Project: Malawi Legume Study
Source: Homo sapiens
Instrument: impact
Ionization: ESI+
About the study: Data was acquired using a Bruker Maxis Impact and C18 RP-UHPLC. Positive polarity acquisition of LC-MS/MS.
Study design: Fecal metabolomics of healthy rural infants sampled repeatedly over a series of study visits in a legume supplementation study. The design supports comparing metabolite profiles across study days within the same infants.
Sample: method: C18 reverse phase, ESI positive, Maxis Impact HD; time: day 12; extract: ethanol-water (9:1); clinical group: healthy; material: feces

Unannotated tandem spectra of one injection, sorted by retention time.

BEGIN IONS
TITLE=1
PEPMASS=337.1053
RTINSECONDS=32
129.1038 6
175.9808 6
236.0049 7
240.8835 7
241.1106 6
303.1639 6
308.8464 7
317.0777 6
331.2112 7
337.1042 100
END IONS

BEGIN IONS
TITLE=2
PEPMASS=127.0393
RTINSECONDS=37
83.0496 2
83.0682 2
84.9591 27
98.9855 2
102.9735 3
108.0452 6
112.9768 2
115.0289 3
125.0175 2
127.0392 100
END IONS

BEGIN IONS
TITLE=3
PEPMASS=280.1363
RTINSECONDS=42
86.9938 11
116.0730 39
117.0788 17
119.0463 24
131.0717 11
136.0753 100
137.0806 16
150.0566 12
234.1467 13
261.1219 10
END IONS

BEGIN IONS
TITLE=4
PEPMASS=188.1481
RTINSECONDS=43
86.0963 30
114.0940 9
128.0799 10
128.1063 34
145.1339 100
146.1402 11
151.0735 11
163.9372 8
169.1379 12
188.1494 21
END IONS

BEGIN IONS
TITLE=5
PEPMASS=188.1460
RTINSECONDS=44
86.0967 63
114.0877 8
128.1076 92
131.1171 18
136.9553 8
145.1331 100
163.9451 9
169.1322 9
177.0232 9
188.1437 16
END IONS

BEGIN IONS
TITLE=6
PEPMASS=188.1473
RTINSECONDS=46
85.0997 8
86.0957 47
97.9925 8
114.9706 14
128.1062 97
129.1198 9
132.0842 8
145.1340 100
181.9563 17
188.1490 11
END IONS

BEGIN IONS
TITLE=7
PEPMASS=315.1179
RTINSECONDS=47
97.9930 4
105.0355 11
125.0330 4
149.0594 100
150.0635 24
186.0812 6
271.1589 5
END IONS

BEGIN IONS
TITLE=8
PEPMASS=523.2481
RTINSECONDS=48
168.0677 7
189.0938 7
191.1048 8
209.1273 100
322.9747 9
337.1050 10
350.8274 9
374.9448 7
446.9117 9
461.9793 9
END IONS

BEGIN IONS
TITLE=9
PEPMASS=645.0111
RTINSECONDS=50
83.0204 95
208.0422 61
277.1991 77
302.8831 64
325.0102 75
337.1064 100
363.3518 64
366.1295 61
439.3311 61
464.9243 64
END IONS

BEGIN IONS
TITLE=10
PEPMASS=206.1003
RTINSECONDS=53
118.0645 7
132.0795 12
143.0729 6
144.0806 9
146.0609 53
147.0624 4
159.0921 6
188.0710 100
189.0719 12
END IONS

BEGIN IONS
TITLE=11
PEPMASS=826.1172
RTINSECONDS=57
188.0714 19
200.0606 13
205.0953 14
206.1007 17
245.9438 13
432.1583 11
572.8903 11
622.0296 100
623.0414 17
770.1284 11
END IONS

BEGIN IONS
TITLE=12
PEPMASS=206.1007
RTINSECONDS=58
118.0659 4
144.0805 7
146.0597 29
159.0929 7
188.0711 100
189.0739 10
END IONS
